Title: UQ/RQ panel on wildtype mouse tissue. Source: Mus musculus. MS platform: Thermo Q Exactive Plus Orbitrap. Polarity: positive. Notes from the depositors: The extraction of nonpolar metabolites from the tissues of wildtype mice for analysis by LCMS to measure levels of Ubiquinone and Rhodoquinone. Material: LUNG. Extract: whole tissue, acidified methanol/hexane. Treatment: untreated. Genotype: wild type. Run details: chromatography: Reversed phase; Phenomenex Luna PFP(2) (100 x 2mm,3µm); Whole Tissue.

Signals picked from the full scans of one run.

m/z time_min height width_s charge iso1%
787.596 0.19 6.9e4 1 - -
787.594 0.24 7.4e4 3 - -
663.454 0.31 3.1e5 2 1 53
787.595 0.44 7.7e4 2 - -
708.546 0.47 7.9e4 5 - -
787.593 0.47 1.4e5 3 - -
762.573 0.47 1.3e5 5 - -
772.597 0.47 9.7e4 5 - -
758.570 0.47 2.8e6 5 1 45
810.603 0.47 4.7e5 4 - -
768.557 0.47 3.5e5 6 1 47
730.574 0.47 3.2e5 6 - -
811.655 0.47 2.5e5 6 1 39
834.614 0.47 2.0e5 3 1 58
718.545 0.47 1.7e5 6 - -
720.556 0.47 1.4e5 7 1 42
785.590 0.47 1.3e5 4 - -
805.591 0.47 1.1e5 4 - -
727.547 0.47 9.1e4 5 - -
770.573 0.47 8.7e4 5 1 30
832.598 0.47 7.8e4 3 1 37
792.555 0.48 1.3e6 4 1 50
738.544 0.48 7.2e4 6 1 49
641.367 0.48 2.7e5 1 1 31
685.393 0.48 2.2e5 1 1 41
729.418 0.48 1.6e5 1 1 38
625.393 0.48 6.9e4 1 1 34
719.549 0.49 8.0e4 6 - -
788.524 0.49 1.1e5 4 - -
815.553 0.49 7.2e4 19 1 50
641.367 0.62 1.0e5 1 1 31
685.393 0.62 8.8e4 1 1 41
729.420 0.62 7.2e4 1 1 33
663.455 0.62 2.0e5 4 1 56
752.557 0.65 1.7e5 16 1 44
733.558 0.66 7.0e5 82 - -
792.556 0.66 5.8e5 57 - -
706.539 0.66 3.2e5 82 1 44
808.590 0.66 2.8e5 101 - -
783.575 0.66 2.3e5 61 - -
724.529 0.66 2.2e5 26 1 48
628.539 0.66 2.0e5 17 - -
887.566 0.66 1.7e5 62 - -
726.544 0.66 1.3e5 61 - -
750.544 0.66 4.4e5 16 1 48
748.524 0.66 1.1e5 38 1 55
804.586 0.66 8.3e4 83 1 60
811.683 0.66 1.6e5 7 - -
732.555 0.67 1.6e6 82 - -
793.559 0.67 2.9e5 53 - -
651.535 0.67 7.3e4 17 - -
782.573 0.67 4.6e5 83 - -
809.592 0.67 1.4e5 100 - -
700.529 0.67 8.0e4 16 1 44
888.570 0.67 9.8e4 61 - -
834.598 0.67 7.2e4 5 - -
834.623 0.69 7.9e4 1 - -
904.593 0.72 2.8e5 29 1 53
834.621 0.72 7.8e4 1 - -
627.535 0.73 4.4e5 83 - -
834.619 0.74 8.2e4 1 - -
641.367 0.87 1.7e5 1 1 34
685.393 0.87 1.4e5 1 1 39
729.420 0.87 1.1e5 1 - -
796.576 0.88 1.7e5 2 1 46
768.545 0.88 1.3e6 2 1 50
751.523 0.88 3.1e5 1 - -
773.491 0.88 2.3e5 2 1 47
708.491 0.92 7.6e4 2 1 42
664.460 0.94 1.8e5 4 - -
620.438 0.97 1.1e5 2 1 37
663.454 1.00 3.6e5 1 - -
641.367 1.00 1.3e5 1 1 35
685.392 1.00 1.0e5 1 1 43
729.421 1.00 8.6e4 1 - -
680.482 1.00 7.9e4 1 1 42
641.367 1.04 8.2e4 1 - -
685.392 1.04 7.1e4 1 1 39
785.592 1.07 7.2e4 27 - -
663.455 1.12 2.9e5 10 - -
719.544 1.14 1.3e5 68 - -
788.525 1.14 1.0e5 72 - -
785.592 1.14 8.0e4 2 - -
718.540 1.21 2.9e5 75 - -
785.592 1.28 7.3e4 5 - -
785.577 1.38 7.6e4 1 - -
785.592 1.40 8.6e4 5 - -
663.455 1.43 4.8e5 3 1 51
680.482 1.43 8.7e4 2 1 45
834.624 1.49 6.9e4 2 - -
834.598 1.51 7.6e4 2 - -
785.576 1.52 9.7e4 13 - -
762.586 1.53 7.6e4 66 - -
785.593 1.64 9.4e4 3 - -
663.454 1.72 3.4e5 3 1 51
788.547 1.78 8.4e4 2 - -
762.590 1.81 8.3e4 6 - -
811.680 1.83 2.2e5 151 - -
788.523 1.83 9.4e4 4 - -
785.593 1.87 1.2e5 1 - -
663.454 1.91 3.6e5 1 1 47
834.597 1.91 7.0e4 4 - -
834.623 1.93 7.4e4 7 - -
788.547 1.95 8.0e4 3 - -
762.609 1.95 8.3e4 2 - -
762.590 1.97 7.1e4 2 - -
785.593 1.99 1.0e5 1 - -
762.590 2.01 7.2e4 4 - -
641.367 2.06 9.8e4 1 1 31
685.392 2.06 8.6e4 1 1 34
663.455 2.08 2.9e5 2 - -
762.608 2.08 8.3e4 4 - -
762.590 2.09 7.8e4 3 - -
788.523 2.11 9.2e4 7 - -
744.555 2.14 2.7e5 99 - -
776.560 2.14 5.6e5 83 1 49
762.590 2.16 7.9e4 1 - -
788.522 2.17 9.0e4 2 - -
663.454 2.20 4.8e5 2 1 50
745.558 2.24 1.3e5 97 - -
788.546 2.24 8.4e4 3 - -
762.591 2.24 7.9e4 5 - -
834.622 2.24 9.0e4 11 - -
788.546 2.28 7.4e4 3 - -
762.590 2.36 7.0e4 1 - -
664.459 2.40 1.1e5 6 - -
762.608 2.41 7.8e4 2 - -
663.454 2.45 2.6e5 1 - -
788.519 2.45 8.2e4 2 - -
788.545 2.48 8.2e4 10 1 46
663.454 2.60 5.9e5 1 1 54
641.367 2.60 9.9e4 2 1 35
680.481 2.60 9.8e4 1 1 44
685.391 2.60 9.0e4 2 1 34
788.543 2.61 8.8e4 77 - -
762.608 2.62 9.9e4 8 - -
663.454 2.80 5.2e5 2 1 47
680.482 2.80 8.7e4 2 1 39
663.454 2.96 2.5e5 3 1 56
641.367 2.96 1.4e5 1 1 39
685.392 2.96 1.3e5 1 1 33
729.418 2.96 8.8e4 1 - -
641.367 3.13 8.6e4 4 1 31
663.454 3.21 5.3e5 4 1 52
685.392 3.21 9.0e4 2 1 38
680.483 3.21 7.4e4 4 1 55
663.455 3.36 1.5e5 4 - -
663.455 3.52 3.6e5 9 1 46
641.367 3.52 1.1e5 4 1 37
685.392 3.52 1.1e5 3 1 39
729.418 3.52 7.8e4 4 1 34
663.454 3.92 3.1e5 37 - -
836.536 3.97 6.0e5 27 1 53
838.552 3.97 3.8e5 35 1 48
790.558 3.97 2.7e5 47 1 49
720.561 3.97 2.4e5 15 - -
814.554 3.97 2.1e5 80 1 47
840.567 3.97 1.8e5 17 1 43
758.571 3.98 1.8e6 14 1 45
702.544 3.98 5.3e5 15 1 45
813.684 3.98 4.4e5 14 1 49
792.579 3.98 2.7e5 15 - -
766.570 3.98 1.8e5 14 1 49
757.580 3.98 1.4e5 9 - -
752.560 3.99 9.3e5 15 1 48
784.587 3.99 8.6e5 14 1 45
768.569 3.99 4.7e5 14 1 48
756.563 3.99 3.4e5 14 - -
812.668 3.99 1.1e5 15 - -
605.545 3.99 7.3e4 22 - -
730.573 4.00 3.8e5 15 1 46
734.570 4.01 4.5e6 13 1 44
760.585 4.01 1.8e6 14 1 45
834.603 4.01 1.3e6 12 1 56
810.602 4.01 1.1e6 12 1 44
778.575 4.01 7.6e5 14 1 47
786.600 4.01 6.3e5 14 - -
780.584 4.01 5.0e5 15 1 42
806.575 4.01 4.3e5 13 1 51
808.589 4.01 3.7e5 14 1 46
746.573 4.01 3.6e5 14 1 44
728.561 4.01 3.3e5 14 1 48
794.587 4.01 3.3e5 14 1 48
706.539 4.01 2.5e5 17 - -
718.568 4.01 2.0e5 14 1 50
772.591 4.01 1.4e5 14 - -
721.568 4.01 1.1e5 14 - -
750.541 4.01 1.0e5 16 1 53
832.592 4.01 9.0e4 14 - -
818.610 4.01 8.9e4 14 - -
742.572 4.01 8.2e4 15 1 51
716.556 4.01 7.8e4 26 - -
812.543 4.02 3.5e5 210 1 58
788.633 4.02 3.3e5 7 1 43
762.610 4.02 3.2e5 15 1 28
793.581 4.02 1.3e5 25 - -
804.589 4.02 1.1e5 15 1 48
738.502 4.05 1.4e5 8 1 49
774.427 4.05 7.5e4 6 - -
628.196 4.09 5.1e5 2 1 57
